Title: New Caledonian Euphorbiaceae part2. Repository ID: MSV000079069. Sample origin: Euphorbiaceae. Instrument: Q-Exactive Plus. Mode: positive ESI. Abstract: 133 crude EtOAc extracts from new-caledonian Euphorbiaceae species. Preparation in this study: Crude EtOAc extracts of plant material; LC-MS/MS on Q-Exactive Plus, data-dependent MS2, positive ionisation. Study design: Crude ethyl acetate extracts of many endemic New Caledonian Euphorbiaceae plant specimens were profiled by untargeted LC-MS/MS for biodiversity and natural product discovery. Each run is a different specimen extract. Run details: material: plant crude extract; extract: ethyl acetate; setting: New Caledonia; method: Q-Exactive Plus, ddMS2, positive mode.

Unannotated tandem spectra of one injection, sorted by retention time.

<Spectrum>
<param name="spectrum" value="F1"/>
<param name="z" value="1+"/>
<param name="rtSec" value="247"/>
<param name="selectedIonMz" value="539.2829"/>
<mz_array>95.0859 109.1014 121.1012 205.1952 275.0726 335.0942 336.0980 539.2819</mz_array>
<intensity_array>0.7 0.7 0.7 0.7 2.4 57.6 2.5 100.0</intensity_array>
</Spectrum>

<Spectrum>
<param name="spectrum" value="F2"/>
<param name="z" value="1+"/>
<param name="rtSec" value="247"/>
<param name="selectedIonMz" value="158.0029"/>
<mz_array>55.9351 63.0027 72.9377 74.9380 76.9335 78.9975 88.9688 90.9480 97.0079 102.0916 106.9922 107.9506 114.9717 115.9642 117.9596 125.0025 128.9507 133.9747 135.9453 146.9611 153.9556 158.0029</mz_array>
<intensity_array>16.2 2.1 2.6 6.6 2.4 19.9 2.5 3.5 30.4 5.8 99.5 2.7 2.0 17.3 7.4 100.0 18.6 2.7 9.8 5.3 3.1 2.2</intensity_array>
</Spectrum>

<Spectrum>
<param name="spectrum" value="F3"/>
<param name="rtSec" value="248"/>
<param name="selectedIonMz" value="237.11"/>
<mz_array>55.9351 64.0853 64.0890 81.0704 105.9172 137.0594 151.9590 163.1116 169.9328 177.0543 181.0494 183.9119 185.9274 191.1064 192.1100 201.9221 203.9383 209.1172 213.9223 219.1011 219.1730 237.1107</mz_array>
<intensity_array>21.4 13.4 6.8 3.0 3.0 16.6 3.3 2.9 7.8 12.1 31.7 26.5 3.3 100.0 8.2 15.2 9.8 5.6 40.0 29.1 3.0 15.4</intensity_array>
</Spectrum>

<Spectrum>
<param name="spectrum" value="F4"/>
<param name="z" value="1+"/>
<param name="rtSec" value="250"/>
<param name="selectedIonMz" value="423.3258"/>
<mz_array>81.0703 95.0858 107.0858 109.1014 119.0856 121.1012 135.1168 145.1011 147.1168 149.1324 163.1479 173.1323 187.1478 189.1637 201.1634 215.1790 227.1791 239.1791 241.1944 281.2263 377.3199 423.3260</mz_array>
<intensity_array>47.1 81.5 51.3 44.3 37.7 51.8 40.9 39.1 34.9 37.8 42.8 32.2 47.9 48.6 36.6 29.9 32.1 29.6 30.1 52.8 100.0 63.1</intensity_array>
</Spectrum>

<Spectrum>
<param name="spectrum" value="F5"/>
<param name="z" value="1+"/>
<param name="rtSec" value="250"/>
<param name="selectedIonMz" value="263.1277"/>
<mz_array>83.0496 159.0806 161.0600 165.0542 171.0806 175.1114 181.1010 183.0806 185.0959 186.0994 187.0751 199.1116 200.1151 202.8948 203.1069 209.0959 212.0822 217.1585 227.1064 228.1100 245.1171 263.1275</mz_array>
<intensity_array>2.7 2.8 6.0 2.4 5.4 11.8 2.5 5.4 100.0 6.6 26.5 48.2 5.3 5.2 19.4 30.8 8.9 2.5 83.3 5.5 7.2 8.0</intensity_array>
</Spectrum>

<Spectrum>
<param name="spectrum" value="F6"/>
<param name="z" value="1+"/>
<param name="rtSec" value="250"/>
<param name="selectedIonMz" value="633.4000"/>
<mz_array>63.9277 71.0497 81.0703 85.0289 95.0859 107.0861 109.1013 119.0855 121.1014 129.0546 135.1168 147.1168 149.1324 161.1319 163.1479 175.1480 187.1474 189.1635 191.1792 201.1638 203.1794 377.3203</mz_array>
<intensity_array>47.4 84.4 20.8 100.0 72.5 28.1 43.8 27.4 76.5 19.9 67.6 23.9 42.0 24.1 71.1 30.9 22.9 70.3 49.8 37.6 24.0 19.7</intensity_array>
</Spectrum>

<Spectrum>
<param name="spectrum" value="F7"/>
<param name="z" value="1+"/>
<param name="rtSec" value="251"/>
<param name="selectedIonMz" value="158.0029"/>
<mz_array>55.9351 63.0028 72.9377 74.9382 76.9335 78.9976 88.9689 90.9481 97.0080 102.0917 106.9923 107.9506 114.9718 115.9643 117.9598 125.0027 128.9509 133.9747 135.9453 146.9613 153.9558 158.0030</mz_array>
<intensity_array>14.1 2.0 2.3 5.8 2.9 18.4 2.6 2.7 29.0 4.6 100.0 3.3 2.1 15.4 7.2 94.2 17.7 2.4 8.6 3.8 2.6 2.3</intensity_array>
</Spectrum>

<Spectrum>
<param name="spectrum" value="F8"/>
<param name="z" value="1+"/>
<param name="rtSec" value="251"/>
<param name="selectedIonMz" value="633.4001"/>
<mz_array>71.0498 85.0289 93.0701 95.0859 107.0858 109.1014 119.0858 121.1012 133.1012 135.1171 147.1163 149.1320 161.1324 163.1481 175.1478 177.1636 189.1637 190.1674 191.1797 201.1638 203.1790 215.1790</mz_array>
<intensity_array>100.0 95.7 29.8 70.0 46.1 56.4 33.7 87.6 24.5 77.7 19.7 41.6 25.8 84.0 31.6 21.1 89.3 18.6 49.8 37.9 23.9 20.9</intensity_array>
</Spectrum>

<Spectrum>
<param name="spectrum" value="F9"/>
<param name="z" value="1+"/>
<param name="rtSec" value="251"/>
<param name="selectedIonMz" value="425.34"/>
<mz_array>63.8944 81.0704 95.0859 107.0858 109.1014 119.0856 121.1013 123.1171 135.1168 137.1323 145.1013 147.1167 149.1323 159.1167 177.1634 187.1481 201.1642 205.1579 215.1792 227.1793 241.1952 273.1841</mz_array>
<intensity_array>43.5 49.8 100.0 46.5 60.2 35.8 49.1 34.0 41.2 30.8 33.2 29.4 32.0 33.9 27.3 30.1 50.5 27.6 27.2 82.4 52.0 45.9</intensity_array>
</Spectrum>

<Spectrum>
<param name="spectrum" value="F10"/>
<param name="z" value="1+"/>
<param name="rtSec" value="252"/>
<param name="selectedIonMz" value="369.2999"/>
<mz_array>55.0548 57.0705 67.0548 69.0704 71.0495 71.0861 79.0546 81.0703 83.0858 93.0701 95.0859 105.0699 107.0858 109.1013 119.0855 121.1013 135.1169 147.1166 149.0234 149.1327 169.1589 333.2779</mz_array>
<intensity_array>14.9 69.9 54.6 34.2 14.6 33.6 22.2 100.0 15.0 43.5 85.0 14.6 47.2 35.8 15.2 49.5 42.7 20.1 19.8 16.0 14.7 22.4</intensity_array>
</Spectrum>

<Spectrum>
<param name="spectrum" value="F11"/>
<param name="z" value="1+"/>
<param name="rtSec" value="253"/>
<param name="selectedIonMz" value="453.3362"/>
<mz_array>63.8930 81.0704 95.0859 105.0703 107.0858 109.1014 119.0857 121.1014 133.1011 135.1169 145.1011 147.1167 159.1167 161.1323 173.1321 175.1483 177.1637 187.1480 189.1635 201.1637 205.1587 213.1638</mz_array>
<intensity_array>35.6 38.5 81.7 31.1 56.5 48.3 84.4 62.6 73.1 38.1 58.4 62.1 51.9 40.0 34.6 59.9 37.0 65.3 85.5 100.0 41.5 30.6</intensity_array>
</Spectrum>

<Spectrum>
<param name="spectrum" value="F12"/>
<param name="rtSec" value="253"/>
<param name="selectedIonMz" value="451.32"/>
<mz_array>65.0249 93.0703 95.0858 105.0702 107.0857 109.1015 119.0857 121.1012 133.1012 145.1010 147.1162 157.1011 159.1171 161.1326 173.1326 175.1484 187.1481 189.1637 199.1483 201.1638 213.1638 405.3153</mz_array>
<intensity_array>35.1 27.2 51.4 32.2 64.7 30.5 76.0 37.7 49.0 45.4 39.3 33.4 34.9 27.1 34.8 31.4 43.6 100.0 50.2 34.0 30.6 33.3</intensity_array>
</Spectrum>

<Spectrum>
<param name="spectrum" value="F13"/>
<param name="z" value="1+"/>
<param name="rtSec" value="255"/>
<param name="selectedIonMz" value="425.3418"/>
<mz_array>81.0703 95.0859 107.0858 109.1015 119.0855 121.1013 123.1169 135.1168 147.1169 149.1326 161.1328 163.1481 175.1482 177.1639 189.1637 191.1793 201.1641 203.1793 215.1796 217.1949 229.1946 379.3364</mz_array>
<intensity_array>53.6 100.0 61.2 73.9 37.2 66.9 43.2 55.6 40.0 69.7 40.2 48.1 40.9 54.4 98.3 45.1 54.1 59.7 41.4 49.2 41.0 60.4</intensity_array>
</Spectrum>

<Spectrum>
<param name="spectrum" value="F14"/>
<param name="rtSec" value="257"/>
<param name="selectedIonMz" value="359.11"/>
<mz_array>257.0805 281.0804 285.0380 288.0623 295.0960 299.0546 299.0910 300.0260 300.0620 301.0341 313.0336 314.0391 315.0490 316.0549 326.0422 328.0574 329.0284 329.0621 330.0332 343.0442 344.0523 345.0556</mz_array>
<intensity_array>2.3 1.8 5.3 2.4 2.3 6.6 3.0 2.8 4.7 5.8 15.2 2.6 6.2 1.8 5.1 60.4 19.9 5.0 2.1 9.2 100.0 9.5</intensity_array>
</Spectrum>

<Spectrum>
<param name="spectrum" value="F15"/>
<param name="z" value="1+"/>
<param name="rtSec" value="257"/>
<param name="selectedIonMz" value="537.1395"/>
<mz_array>105.0702 131.0492 132.0570 133.0644 160.0518 161.0597 177.0542 178.0619 181.0862 191.0699 192.0782 257.0442 258.0486 270.0525 285.0385 286.0468 287.0545 300.0629 417.0951 445.0919 462.0949 477.1178</mz_array>
<intensity_array>2.3 12.7 28.5 3.8 18.8 30.9 6.0 8.1 8.5 12.2 14.3 100.0 8.4 4.2 13.5 40.6 39.2 3.8 2.4 22.3 2.4 21.2</intensity_array>
</Spectrum>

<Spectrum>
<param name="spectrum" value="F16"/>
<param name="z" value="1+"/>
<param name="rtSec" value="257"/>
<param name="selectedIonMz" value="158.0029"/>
<mz_array>55.9351 63.0028 72.9377 74.9381 76.9335 78.9976 88.9689 90.9481 97.0080 102.0917 106.9922 107.9508 114.9719 115.9643 117.9597 125.0026 128.9508 133.9747 135.9454 146.9613 153.9557 158.0027</mz_array>
<intensity_array>13.4 2.2 2.3 7.1 3.0 19.5 2.3 2.5 30.6 3.8 100.0 2.4 2.3 17.2 8.0 95.0 17.0 2.6 8.8 4.7 2.4 2.2</intensity_array>
</Spectrum>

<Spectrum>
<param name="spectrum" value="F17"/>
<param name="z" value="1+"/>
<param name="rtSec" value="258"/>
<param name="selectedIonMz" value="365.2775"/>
<mz_array>73.0762 95.0494 126.0526 180.1061 211.2112 240.2322 240.2568 241.2355 262.2140 288.3337 305.1516 307.2716 307.3074 308.2742 365.2777</mz_array>
<intensity_array>2.0 2.7 77.3 1.9 1.9 72.8 2.6 3.1 36.4 2.0 2.2 100.0 3.2 10.6 3.8</intensity_array>
</Spectrum>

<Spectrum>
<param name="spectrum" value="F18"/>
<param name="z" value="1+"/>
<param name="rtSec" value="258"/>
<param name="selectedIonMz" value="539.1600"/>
<mz_array>63.9336 63.9373 131.0492 132.0570 153.0182 160.0517 161.0597 171.0293 173.0605 177.0547 179.0335 191.0701 192.0779 193.0834 209.0805 257.0438 258.0481 286.0449 287.0511 288.0570 325.0710 446.0968</mz_array>
<intensity_array>8.1 8.7 3.9 7.0 100.0 6.8 13.5 7.8 3.7 4.5 10.1 6.6 30.5 4.2 5.5 11.7 12.7 4.6 8.2 4.6 9.1 3.5</intensity_array>
</Spectrum>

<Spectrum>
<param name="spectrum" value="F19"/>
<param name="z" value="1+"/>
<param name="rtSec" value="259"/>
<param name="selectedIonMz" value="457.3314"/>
<mz_array>63.9681 63.9718 81.0704 95.0858 105.0701 107.0857 109.1013 119.0855 121.1014 123.1170 133.1010 135.1172 145.1009 147.1168 159.1164 161.1324 173.1322 175.1483 177.1635 187.1480 189.1636 205.1584</mz_array>
<intensity_array>27.7 42.0 29.6 44.5 28.8 42.2 44.6 37.3 48.1 24.9 46.1 33.9 24.6 32.3 33.9 48.9 41.5 38.0 51.8 81.9 31.6 100.0</intensity_array>
</Spectrum>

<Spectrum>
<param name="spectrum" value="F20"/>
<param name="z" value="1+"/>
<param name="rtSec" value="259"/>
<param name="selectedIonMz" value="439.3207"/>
<mz_array>81.0704 95.0859 105.0702 107.0858 109.1016 119.0857 121.1013 123.1170 133.1012 135.1170 137.1321 145.1011 147.1172 149.1322 159.1167 161.1322 173.1326 177.1640 187.1481 189.1636 203.1792 215.1431</mz_array>
<intensity_array>50.9 100.0 26.3 51.5 47.9 38.2 69.4 33.9 49.3 61.5 41.6 23.6 44.8 49.9 26.2 41.5 28.4 27.6 26.9 34.0 45.8 25.0</intensity_array>
</Spectrum>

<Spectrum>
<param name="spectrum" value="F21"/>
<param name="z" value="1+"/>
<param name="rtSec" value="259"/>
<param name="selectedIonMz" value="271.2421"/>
<mz_array>81.0704 93.0703 95.0859 105.0701 107.0858 109.1014 119.0857 121.1013 123.1169 133.1012 135.1168 147.1167 149.1324 161.1323 163.1481 175.1480 187.1481 189.1637 201.1636 215.1792 229.1949 271.2417</mz_array>
<intensity_array>25.1 11.1 37.8 20.5 18.7 29.6 18.3 28.1 18.3 10.4 24.4 12.9 18.5 20.6 10.2 22.4 15.0 11.3 20.0 28.0 10.7 100.0</intensity_array>
</Spectrum>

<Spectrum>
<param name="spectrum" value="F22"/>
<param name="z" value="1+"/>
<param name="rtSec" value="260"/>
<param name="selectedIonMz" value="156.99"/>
<mz_array>53.9398 61.0113 72.9377 74.9380 78.9975 90.9480 92.9485 97.0079 106.9922 110.0716 113.9638 114.9668 115.9642 116.0053 116.9717 125.0026 126.9554 131.9747 133.9502 133.9746 142.0774 144.9657</mz_array>
<intensity_array>3.3 1.8 3.4 31.0 14.0 1.7 10.0 27.1 75.6 3.4 3.9 2.1 100.0 1.5 1.5 88.1 4.0 1.9 1.6 18.2 1.6 1.7</intensity_array>
</Spectrum>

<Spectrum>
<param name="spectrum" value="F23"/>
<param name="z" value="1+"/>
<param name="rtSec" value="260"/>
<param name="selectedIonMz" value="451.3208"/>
<mz_array>69.0704 81.0703 95.0857 107.0858 109.1014 119.0857 121.1012 133.1012 145.1012 147.1162 159.1167 161.1326 173.1326 175.1483 187.1481 189.1639 199.1478 201.1634 215.1791 217.1585 263.1647 367.2256</mz_array>
<intensity_array>31.5 24.9 53.7 44.4 24.2 100.0 51.5 72.6 41.3 39.1 57.2 45.6 46.3 48.4 44.1 46.3 24.1 39.6 60.9 33.8 22.7 25.4</intensity_array>
</Spectrum>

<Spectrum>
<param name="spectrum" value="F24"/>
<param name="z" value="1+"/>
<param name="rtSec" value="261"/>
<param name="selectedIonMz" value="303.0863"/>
<mz_array>215.0702 231.0651 241.2354 243.0648 244.0687 257.0806 259.0601 260.0667 271.0597 272.0634 285.0751 287.0541 288.0623 289.0656 303.0858</mz_array>
<intensity_array>2.7 1.2 3.5 28.8 2.3 3.0 1.5 1.2 28.4 2.9 1.2 1.3 36.9 2.5 100.0</intensity_array>
</Spectrum>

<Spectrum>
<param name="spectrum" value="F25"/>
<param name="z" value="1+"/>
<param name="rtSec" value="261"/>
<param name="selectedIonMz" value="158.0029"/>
<mz_array>55.9351 74.9380 76.9335 78.9975 88.9689 90.9481 92.9485 97.0079 102.0916 106.9922 107.9507 114.9718 115.9642 117.9596 125.0025 128.9507 130.0078 133.9745 135.9452 146.9613 153.9558 158.0028</mz_array>
<intensity_array>13.6 7.0 3.2 19.9 2.4 2.8 2.5 30.9 4.1 100.0 2.2 2.1 19.4 9.0 98.6 16.0 2.3 3.3 7.9 4.6 2.6 2.1</intensity_array>
</Spectrum>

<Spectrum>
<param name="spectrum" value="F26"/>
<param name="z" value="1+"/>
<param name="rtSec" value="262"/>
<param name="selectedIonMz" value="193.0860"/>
<mz_array>58.0656 71.0495 105.0703 107.0857 107.9600 115.0541 119.0855 133.0648 133.1010 135.0440 135.1166 137.0597 137.0960 147.0803 160.0518 161.0584 165.0909 175.0752 175.1480 176.0787 178.0626 193.0857</mz_array>
<intensity_array>2.0 1.9 7.4 9.0 8.1 5.4 2.4 8.3 4.3 6.2 6.2 20.1 2.1 14.8 13.1 2.4 29.8 64.6 6.1 4.3 12.4 100.0</intensity_array>
</Spectrum>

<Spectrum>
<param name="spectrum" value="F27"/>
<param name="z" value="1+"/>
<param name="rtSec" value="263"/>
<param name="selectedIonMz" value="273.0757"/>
<mz_array>57.0706 58.0658 71.0859 79.0216 95.0861 104.0709 123.0439 135.0439 137.0232 163.0390 181.0493 199.0754 205.0493 206.0526 217.0853 227.0701 230.0579 241.0493 245.0809 255.0646 258.0521 273.0753</mz_array>
<intensity_array>3.2 5.4 1.9 1.9 0.7 8.9 0.9 1.7 3.3 2.0 3.6 1.8 43.8 2.5 2.4 5.0 0.6 1.0 0.9 4.6 3.0 100.0</intensity_array>
</Spectrum>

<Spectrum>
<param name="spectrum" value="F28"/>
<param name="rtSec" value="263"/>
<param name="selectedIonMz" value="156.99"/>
<mz_array>53.9397 61.0112 63.8986 72.9375 74.9380 78.9975 92.9484 97.0079 102.0917 106.9922 110.0714 113.9639 114.9652 115.9642 116.9718 125.0025 126.9553 130.0079 133.9504 133.9746 144.9659 148.0181</mz_array>
<intensity_array>3.3 2.0 4.5 2.8 31.7 15.1 10.1 29.7 1.7 78.2 3.3 3.1 2.3 100.0 1.7 88.6 5.1 1.7 1.9 18.1 1.6 1.6</intensity_array>
</Spectrum>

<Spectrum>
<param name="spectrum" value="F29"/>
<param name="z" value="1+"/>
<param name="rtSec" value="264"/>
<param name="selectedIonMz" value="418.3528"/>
<mz_array>56.0501 60.0450 69.0703 72.0449 83.0860 84.0449 86.0604 90.0554 95.0859 109.1013 334.3107 336.3256 346.3105 364.3199 382.3312</mz_array>
<intensity_array>1.1 16.1 1.9 14.4 1.2 5.2 2.0 100.0 1.1 1.1 2.4 3.1 3.4 10.0 3.7</intensity_array>
</Spectrum>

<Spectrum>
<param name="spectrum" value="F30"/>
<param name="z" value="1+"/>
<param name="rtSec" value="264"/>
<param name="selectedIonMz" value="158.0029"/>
<mz_array>55.9351 63.9300 74.9381 76.9335 78.9975 88.9688 90.9481 92.9483 97.0079 102.0917 106.9922 107.9508 114.9719 115.9642 117.9596 125.0026 128.9508 130.0077 133.9746 135.9453 146.9613 153.9559</mz_array>
<intensity_array>13.5 2.7 7.0 2.6 20.9 2.1 2.9 2.1 30.2 4.2 100.0 2.4 2.1 18.9 8.2 98.4 15.8 2.5 2.7 7.5 4.3 2.3</intensity_array>
</Spectrum>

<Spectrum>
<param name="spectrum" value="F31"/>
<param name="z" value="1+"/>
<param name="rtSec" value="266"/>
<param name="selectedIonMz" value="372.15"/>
<mz_array>103.0545 131.0492 132.0526 135.0441 136.0464 149.0234 149.0598 151.0753 152.0787 161.0596 162.0637 165.0910 192.0780 193.0854 199.0753 203.1066 231.1013 277.1221 303.1015 304.1086 305.1152 335.1273</mz_array>
<intensity_array>1.4 20.2 2.5 18.1 1.8 2.2 1.2 100.0 14.6 11.8 2.1 1.9 1.6 1.2 2.0 1.6 1.6 1.6 1.1 3.2 2.4 1.8</intensity_array>
</Spectrum>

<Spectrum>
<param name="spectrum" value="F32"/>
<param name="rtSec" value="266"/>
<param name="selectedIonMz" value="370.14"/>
<mz_array>131.0492 135.0441 136.0520 149.0233 149.0597 151.0753 152.0808 161.0596 162.0674 165.0908 189.0909 192.0781 193.0857 199.0752 203.1067 231.1011 234.0886 277.1223 303.1011 304.1090 305.1167 335.1275</mz_array>
<intensity_array>16.0 14.1 3.1 1.7 1.0 100.0 1.5 9.9 1.4 1.7 5.2 1.2 1.0 1.5 1.3 1.3 1.5 1.5 1.4 2.5 1.7 1.7</intensity_array>
</Spectrum>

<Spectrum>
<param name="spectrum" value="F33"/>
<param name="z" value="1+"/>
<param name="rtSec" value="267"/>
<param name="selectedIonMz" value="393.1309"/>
<mz_array>57.0704 98.0968 114.0907 119.0857 151.0765 157.1008 182.1541 224.9192 311.1168 393.1299</mz_array>
<intensity_array>4.4 100.0 3.1 3.3 3.3 4.7 18.6 2.7 50.2 16.0</intensity_array>
</Spectrum>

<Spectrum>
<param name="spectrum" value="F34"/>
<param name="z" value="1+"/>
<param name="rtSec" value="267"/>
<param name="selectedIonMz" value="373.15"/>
<mz_array>103.0547 131.0493 132.0527 135.0442 136.0474 149.0236 151.0755 152.0788 153.0811 161.0598 162.0631 165.0912 193.0829 200.0790 204.1098 232.1051 275.1020 278.1256 304.1054 305.1123 306.1190 336.1313</mz_array>
<intensity_array>2.1 19.7 15.5 17.9 11.3 2.7 100.0 76.0 9.7 10.1 10.2 2.0 1.9 2.0 1.6 1.7 1.6 2.8 2.4 4.7 3.2 3.6</intensity_array>
</Spectrum>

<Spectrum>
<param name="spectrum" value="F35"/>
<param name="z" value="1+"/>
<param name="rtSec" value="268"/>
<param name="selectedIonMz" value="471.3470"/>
<mz_array>81.0704 93.0704 95.0860 107.0856 109.1014 119.0856 121.1014 123.1174 133.1010 135.1169 147.1170 149.1325 159.1169 161.1324 173.1325 175.1482 187.1484 189.1635 199.1488 201.1640 203.1797 205.1587</mz_array>
<intensity_array>34.3 27.2 50.0 52.8 53.1 57.0 45.2 28.6 29.8 33.1 36.8 29.4 39.7 36.8 24.7 52.7 48.7 100.0 29.8 47.5 67.8 25.8</intensity_array>
</Spectrum>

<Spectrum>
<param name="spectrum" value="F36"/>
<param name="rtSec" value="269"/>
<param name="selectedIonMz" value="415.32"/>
<mz_array>67.0547 69.0704 81.0703 83.0857 95.0859 107.0856 109.1016 119.0859 121.1009 123.1169 133.1009 135.1166 137.1326 147.1167 149.1326 159.1169 161.1321 173.1324 201.1636 203.1803 213.1639 217.1207</mz_array>
<intensity_array>10.1 5.6 65.3 8.8 100.0 7.2 43.0 6.9 15.5 35.6 9.4 20.0 99.7 14.6 8.4 5.4 7.5 7.5 8.1 5.9 5.5 16.2</intensity_array>
</Spectrum>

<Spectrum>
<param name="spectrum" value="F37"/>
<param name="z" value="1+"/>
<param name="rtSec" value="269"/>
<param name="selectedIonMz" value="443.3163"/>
<mz_array>55.0549 57.0706 63.9530 67.0548 69.0705 81.0704 83.0860 95.0858 97.1015 107.0860 109.1014 121.1014 123.1169 135.1169 137.1325 147.1169 149.1327 161.1324 163.1480 173.1328 217.1222 263.1277</mz_array>
<intensity_array>7.3 9.2 17.7 10.0 12.7 64.1 12.5 99.7 6.2 9.9 47.4 13.9 44.5 13.3 100.0 8.7 8.8 6.6 7.6 8.4 14.5 6.3</intensity_array>
</Spectrum>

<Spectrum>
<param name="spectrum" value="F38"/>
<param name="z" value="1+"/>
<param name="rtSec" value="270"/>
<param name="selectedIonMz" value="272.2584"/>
<mz_array>57.0706 58.0658 71.0861 85.1016 86.0967 95.0860 102.0552 104.0709 105.0745 109.1013 272.2581</mz_array>
<intensity_array>16.9 35.3 10.6 4.2 0.8 1.3 0.7 58.0 0.7 0.8 100.0</intensity_array>
</Spectrum>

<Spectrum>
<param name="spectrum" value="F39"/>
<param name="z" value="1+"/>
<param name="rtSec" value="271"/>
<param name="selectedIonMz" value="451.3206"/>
<mz_array>81.0703 93.0703 95.0860 105.0705 107.0856 109.1013 119.0858 121.1014 133.1014 135.1168 145.1011 147.1168 159.1168 161.1325 173.1327 175.1485 187.1486 189.1637 199.1483 201.1637 213.1642 405.3170</mz_array>
<intensity_array>28.7 28.2 61.9 38.5 54.5 38.5 80.3 45.3 62.1 23.0 46.5 46.2 34.8 24.1 25.8 58.9 50.7 100.0 33.6 42.0 23.9 22.9</intensity_array>
</Spectrum>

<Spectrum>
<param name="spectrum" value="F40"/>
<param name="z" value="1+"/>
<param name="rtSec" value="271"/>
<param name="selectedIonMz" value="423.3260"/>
<mz_array>81.0704 95.0859 107.0858 109.1014 119.0856 121.1013 133.1011 135.1169 145.1011 147.1171 149.1324 159.1166 161.1320 163.1482 173.1319 177.1637 187.1475 201.1645 281.2258 362.2954 377.3197 423.3262</mz_array>
<intensity_array>34.2 72.5 53.1 46.5 43.6 50.0 27.2 45.4 31.2 28.5 27.4 27.0 30.8 31.5 29.6 29.0 32.1 38.3 44.2 26.2 100.0 73.9</intensity_array>
</Spectrum>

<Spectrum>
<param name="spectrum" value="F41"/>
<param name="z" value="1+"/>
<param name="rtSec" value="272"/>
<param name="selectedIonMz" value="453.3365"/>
<mz_array>81.0704 93.0703 95.0859 105.0702 107.0858 109.1015 119.0857 121.1013 133.1013 135.1167 145.1012 147.1171 159.1166 161.1322 173.1324 175.1482 187.1480 189.1637 201.1638 213.1637 215.1792 219.1749</mz_array>
<intensity_array>34.8 29.5 66.1 26.8 58.5 47.2 63.2 53.9 44.8 35.8 48.9 37.3 56.8 33.3 41.4 38.3 54.3 91.5 100.0 31.1 35.7 26.4</intensity_array>
</Spectrum>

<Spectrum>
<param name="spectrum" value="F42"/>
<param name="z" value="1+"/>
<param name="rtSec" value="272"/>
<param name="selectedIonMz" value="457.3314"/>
<mz_array>55.0550 57.0706 67.0549 69.0704 81.0704 83.0860 95.0859 107.0857 109.1015 121.1015 123.1170 135.1171 137.1325 138.1357 149.1324 171.1169 179.1794 185.1326 197.1331 213.1272 215.1434 225.1633</mz_array>
<intensity_array>5.2 10.8 10.3 9.8 71.3 9.8 99.0 7.4 39.6 7.7 45.2 8.5 100.0 6.3 7.0 6.6 5.6 5.2 5.4 10.2 10.5 5.7</intensity_array>
</Spectrum>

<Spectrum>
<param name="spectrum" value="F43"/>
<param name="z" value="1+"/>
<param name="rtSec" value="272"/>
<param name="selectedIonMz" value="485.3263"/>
<mz_array>63.9689 95.0859 107.0857 119.0856 121.1010 133.1011 135.1165 147.1164 173.1324 175.1480 187.1480 189.1633 191.1429 215.1429 233.1532 403.3007 421.3097 422.3154 439.3208 440.3229 449.3032 467.3145</mz_array>
<intensity_array>31.5 63.0 16.0 34.4 19.6 17.0 16.7 16.0 27.1 26.9 35.4 15.5 14.2 41.5 29.1 16.5 100.0 20.7 56.2 14.4 15.3 58.3</intensity_array>
</Spectrum>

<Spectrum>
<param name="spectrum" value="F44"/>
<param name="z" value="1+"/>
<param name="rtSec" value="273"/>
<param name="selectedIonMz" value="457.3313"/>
<mz_array>57.0706 64.0138 67.0548 69.0705 81.0704 82.0738 83.0860 95.0859 96.0892 107.0859 109.1014 121.1014 123.1170 124.1203 135.1171 137.1325 138.1358 149.1325 171.1168 213.1272 215.1430 225.1636</mz_array>
<intensity_array>9.6 6.3 10.6 11.0 73.7 6.1 7.4 100.0 9.3 7.5 37.1 7.4 41.3 7.1 7.0 91.2 14.2 6.1 6.9 8.2 9.9 6.3</intensity_array>
</Spectrum>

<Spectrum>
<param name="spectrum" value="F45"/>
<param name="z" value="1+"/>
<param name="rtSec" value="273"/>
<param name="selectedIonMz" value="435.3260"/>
<mz_array>81.0703 95.0859 107.0858 109.1015 119.0857 121.1013 133.1011 145.1011 147.1167 149.1323 159.1169 161.1324 173.1325 175.1481 187.1481 189.1636 199.1477 201.1637 213.1637 215.1794 389.3203 435.3261</mz_array>
<intensity_array>47.3 88.1 76.9 77.9 96.3 64.6 58.1 54.4 47.1 36.3 71.6 39.4 69.3 62.3 48.6 46.7 47.6 100.0 49.5 35.7 75.0 60.9</intensity_array>
</Spectrum>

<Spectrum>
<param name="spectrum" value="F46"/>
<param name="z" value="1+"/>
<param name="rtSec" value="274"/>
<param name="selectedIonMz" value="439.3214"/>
<mz_array>69.0706 81.0704 95.0859 107.0857 109.1016 119.0857 121.1012 123.1170 133.1011 135.1168 137.1324 147.1168 149.1325 159.1174 161.1322 163.1482 171.1164 185.1321 189.1268 191.1795 203.1433 203.1793</mz_array>
<intensity_array>34.6 56.4 100.0 58.0 81.8 34.9 53.4 64.1 51.7 57.8 42.8 47.1 35.9 40.5 39.6 34.7 43.0 53.3 38.7 50.0 57.5 30.8</intensity_array>
</Spectrum>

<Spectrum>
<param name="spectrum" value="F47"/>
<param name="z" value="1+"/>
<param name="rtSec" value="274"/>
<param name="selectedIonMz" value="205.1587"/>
<mz_array>69.0705 81.0704 83.0495 93.0705 95.0858 105.0703 107.0859 109.1015 113.9639 119.0857 121.1012 123.1170 131.0855 133.1011 145.1011 147.1169 159.1165 173.1325 175.1479 177.1632 187.1480 205.1585</mz_array>
<intensity_array>16.9 56.1 30.6 17.0 41.9 55.1 33.5 13.2 24.1 40.8 33.5 93.3 35.2 31.9 89.9 23.0 21.5 38.9 100.0 17.7 58.8 83.3</intensity_array>
</Spectrum>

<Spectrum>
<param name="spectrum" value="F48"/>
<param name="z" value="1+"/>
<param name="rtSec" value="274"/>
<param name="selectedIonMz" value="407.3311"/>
<mz_array>81.0703 93.0703 95.0859 105.0701 107.0858 109.1014 119.0856 121.1013 123.1170 133.1013 135.1169 145.1011 147.1169 159.1168 173.1322 175.1481 187.1481 189.1637 199.1479 201.1635 213.1636 215.1795</mz_array>
<intensity_array>30.2 20.6 53.2 24.8 51.5 46.0 46.0 45.0 25.6 33.2 26.3 45.2 24.4 27.0 35.1 26.2 100.0 22.4 20.9 35.5 37.6 31.4</intensity_array>
</Spectrum>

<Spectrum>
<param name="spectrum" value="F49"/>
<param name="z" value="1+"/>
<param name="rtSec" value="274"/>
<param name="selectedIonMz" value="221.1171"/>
<mz_array>59.0499 69.0704 133.0646 137.0597 138.0632 143.0856 148.0519 151.0753 161.0597 162.0680 163.0753 165.0547 174.0674 174.9848 175.0754 177.0909 178.0622 179.0703 188.0832 191.1058 203.1065 221.1171</mz_array>
<intensity_array>6.4 4.3 4.4 81.7 4.5 5.0 7.0 24.3 10.8 6.1 37.2 28.6 31.2 11.7 22.7 10.3 18.8 26.1 17.4 5.4 46.6 100.0</intensity_array>
</Spectrum>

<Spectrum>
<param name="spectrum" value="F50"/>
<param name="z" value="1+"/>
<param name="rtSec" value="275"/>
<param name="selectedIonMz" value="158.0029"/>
<mz_array>55.9351 74.9381 76.9334 78.9975 88.9689 90.9481 92.9484 97.0079 102.0917 106.9922 107.9507 115.9643 117.9596 125.0026 128.9508 130.0080 133.9746 135.9454 146.9614 148.0185 153.9559 158.0028</mz_array>
<intensity_array>10.9 8.5 3.3 19.7 1.8 2.3 2.3 29.2 4.1 96.8 2.1 22.8 9.3 100.0 14.5 2.2 3.5 6.8 4.1 1.9 2.0 2.6</intensity_array>
</Spectrum>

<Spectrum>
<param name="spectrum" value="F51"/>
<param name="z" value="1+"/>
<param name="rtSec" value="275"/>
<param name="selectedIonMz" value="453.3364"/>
<mz_array>81.0704 93.0702 95.0860 105.0700 107.0858 109.1014 119.0858 121.1014 133.1012 135.1168 145.1012 147.1166 149.1323 159.1171 161.1325 173.1325 175.1483 187.1481 189.1637 201.1636 213.1640 215.1790</mz_array>
<intensity_array>43.5 36.3 100.0 41.4 75.1 52.4 94.2 70.7 59.2 51.5 69.2 43.6 30.9 65.9 44.4 49.7 49.0 69.6 72.8 99.8 35.7 46.2</intensity_array>
</Spectrum>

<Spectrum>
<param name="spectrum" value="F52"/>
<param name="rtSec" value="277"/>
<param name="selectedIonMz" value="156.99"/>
<mz_array>53.9398 63.0028 72.9376 74.9380 78.9975 92.9485 97.0079 102.0916 106.9922 110.0715 113.9636 114.9652 115.9642 116.9719 125.0026 126.9554 130.0077 133.9499 133.9745 142.0775 148.0183 156.9902</mz_array>
<intensity_array>2.6 1.4 2.2 32.0 13.1 9.9 25.0 1.5 70.9 3.0 2.9 2.3 100.0 2.1 76.2 3.3 1.9 1.3 19.2 1.3 1.8 1.5</intensity_array>
</Spectrum>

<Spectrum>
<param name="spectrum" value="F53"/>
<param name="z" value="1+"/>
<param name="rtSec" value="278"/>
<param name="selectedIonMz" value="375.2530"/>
<mz_array>57.0706 69.0706 71.0861 163.0750 175.0753 176.0791 177.0908 189.0906 191.0703 191.1060 201.0907 205.1220 209.0964 215.1064 217.1230 227.1060 229.1218 233.1170 245.1169 275.2005 277.1794 287.1999</mz_array>
<intensity_array>28.1 5.2 33.2 11.7 100.0 5.0 6.0 7.1 5.5 8.6 6.2 4.7 4.9 22.9 5.2 12.2 6.3 25.6 10.4 7.5 6.3 4.6</intensity_array>
</Spectrum>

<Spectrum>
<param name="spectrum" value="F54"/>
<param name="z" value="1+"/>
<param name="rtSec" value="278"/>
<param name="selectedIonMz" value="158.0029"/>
<mz_array>55.9351 63.0027 72.9376 74.9381 76.9335 78.9975 90.9481 92.9485 97.0079 102.0917 106.9922 107.9509 115.9643 117.9596 125.0026 128.9508 130.0079 133.9745 135.9454 146.9613 153.9559 158.0026</mz_array>
<intensity_array>11.7 1.8 2.0 8.5 3.0 19.6 2.9 2.5 31.7 4.1 99.8 2.0 22.9 10.4 100.0 15.0 2.0 4.1 6.9 4.1 2.5 2.2</intensity_array>
</Spectrum>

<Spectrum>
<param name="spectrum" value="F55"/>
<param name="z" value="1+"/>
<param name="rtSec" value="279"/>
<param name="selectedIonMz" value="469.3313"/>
<mz_array>63.9702 81.0703 95.0860 107.0859 109.1014 119.0857 121.1014 133.1015 135.1169 147.1167 149.1322 161.1322 163.1118 175.1480 187.1483 189.1635 199.1478 201.1634 203.1426 205.1581 405.3134 423.3256</mz_array>
<intensity_array>42.6 26.8 49.4 49.6 30.7 62.0 47.0 31.1 56.2 37.5 33.9 35.7 28.8 100.0 50.5 61.8 29.0 39.0 88.4 64.0 31.6 93.3</intensity_array>
</Spectrum>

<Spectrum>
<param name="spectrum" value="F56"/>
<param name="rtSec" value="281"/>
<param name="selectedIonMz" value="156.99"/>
<mz_array>53.9397 61.0113 63.0028 72.9378 73.9381 74.9381 78.9975 92.9485 97.0079 102.0917 106.9922 110.0715 113.9638 114.9662 115.9642 116.9724 125.0026 126.9555 130.0074 133.9507 133.9746 142.0776</mz_array>
<intensity_array>1.3 1.3 1.4 2.4 1.1 28.5 11.9 10.6 21.0 1.2 60.1 2.5 2.5 2.1 100.0 1.8 65.7 3.1 1.7 1.6 19.2 1.2</intensity_array>
</Spectrum>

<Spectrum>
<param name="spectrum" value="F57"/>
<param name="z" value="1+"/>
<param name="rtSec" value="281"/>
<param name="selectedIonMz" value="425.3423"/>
<mz_array>64.0419 69.0705 81.0703 93.0703 95.0859 107.0858 109.1014 119.0857 121.1013 123.1169 133.1013 135.1168 137.1324 147.1168 149.1323 159.1168 161.1322 163.1479 173.1325 175.1481 187.1482 189.1638</mz_array>
<intensity_array>30.3 26.8 51.3 29.5 100.0 53.3 66.9 44.9 55.1 37.7 51.6 46.8 30.8 49.6 36.5 29.2 46.0 26.7 27.1 31.7 34.4 50.4</intensity_array>
</Spectrum>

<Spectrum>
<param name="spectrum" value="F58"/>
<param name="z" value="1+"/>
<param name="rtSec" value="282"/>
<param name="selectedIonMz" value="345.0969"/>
<mz_array>56.9653 95.0859 109.0284 165.0550 193.0495 203.0348 203.1065 217.0495 221.0450 223.1426 225.0906 226.2163 232.1477 235.0598 236.0631 241.2337 243.1016 253.0845 271.0965 281.0802 299.0911 300.0939</mz_array>
<intensity_array>2.1 2.3 9.5 2.5 50.3 2.2 5.5 45.9 12.1 7.9 3.5 6.8 6.2 100.0 3.4 3.0 13.4 9.3 35.4 11.6 95.3 8.3</intensity_array>
</Spectrum>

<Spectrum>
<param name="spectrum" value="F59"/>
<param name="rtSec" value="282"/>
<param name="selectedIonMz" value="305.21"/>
<mz_array>81.0704 95.0858 107.0857 109.1013 119.0855 121.1013 123.1168 131.0854 133.1011 135.1165 143.0851 145.1007 147.1163 157.1014 159.1166 171.1165 173.1318 185.1323 199.1478 241.1944 269.1896 287.2010</mz_array>
<intensity_array>49.2 46.9 100.0 36.4 45.1 84.4 39.6 39.7 46.3 33.5 34.0 44.9 37.7 41.4 33.2 54.7 34.4 54.1 49.1 52.3 53.2 32.5</intensity_array>
</Spectrum>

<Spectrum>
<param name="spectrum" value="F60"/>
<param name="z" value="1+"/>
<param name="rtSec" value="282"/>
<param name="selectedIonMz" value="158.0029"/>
<mz_array>55.9351 63.0028 72.9377 74.9381 76.9335 78.9975 90.9481 92.9485 97.0080 102.0917 106.9922 115.9643 117.9597 125.0026 128.9508 130.0079 133.9747 135.9453 146.9613 148.0182 153.9559 158.0030</mz_array>
<intensity_array>10.6 2.0 1.9 9.9 3.6 18.8 2.7 2.9 31.4 4.2 97.0 26.0 11.9 100.0 13.7 2.2 3.6 6.8 4.1 2.0 2.1 1.9</intensity_array>
</Spectrum>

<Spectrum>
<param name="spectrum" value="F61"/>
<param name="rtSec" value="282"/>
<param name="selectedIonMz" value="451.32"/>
<mz_array>64.0538 95.0859 107.0858 109.1014 119.0859 121.1010 133.1013 135.0803 145.1011 147.1172 159.1166 161.1319 173.1322 175.1120 175.1481 187.1479 189.1634 199.1478 201.1637 203.1427 221.1534 229.1594</mz_array>
<intensity_array>37.5 38.9 38.7 25.0 70.1 32.9 46.7 57.5 48.2 28.2 41.7 34.3 42.7 21.5 41.6 61.9 31.3 30.4 100.0 42.1 25.7 19.8</intensity_array>
</Spectrum>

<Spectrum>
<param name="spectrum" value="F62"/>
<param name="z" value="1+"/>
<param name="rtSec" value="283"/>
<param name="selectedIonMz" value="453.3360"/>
<mz_array>81.0702 93.0702 95.0859 105.0702 107.0858 109.1015 119.0857 121.1012 123.1168 133.1013 135.1168 145.1010 147.1168 149.1323 159.1168 173.1319 175.1482 187.1482 189.1641 199.1478 201.1637 203.1796</mz_array>
<intensity_array>38.5 35.7 100.0 47.2 73.8 67.7 85.4 71.9 37.6 68.6 51.0 46.5 67.3 34.9 68.1 48.5 52.2 70.0 72.0 36.5 89.3 60.5</intensity_array>
</Spectrum>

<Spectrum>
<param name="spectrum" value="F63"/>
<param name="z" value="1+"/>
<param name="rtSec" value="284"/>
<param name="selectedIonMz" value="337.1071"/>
<mz_array>103.0545 131.0491 132.0525 135.0440 147.0440 149.0595 161.0596 162.0629 163.0388 173.0602 175.0390 176.0467 177.0545 203.0852 231.0801 259.0753 261.0907 262.0940 289.0855 290.0891 319.0963 337.1066</mz_array>
<intensity_array>4.2 100.0 3.7 46.7 6.3 3.6 72.8 3.2 5.0 2.5 3.8 9.5 9.2 3.5 8.9 6.1 37.2 2.4 35.6 3.2 13.7 11.6</intensity_array>
</Spectrum>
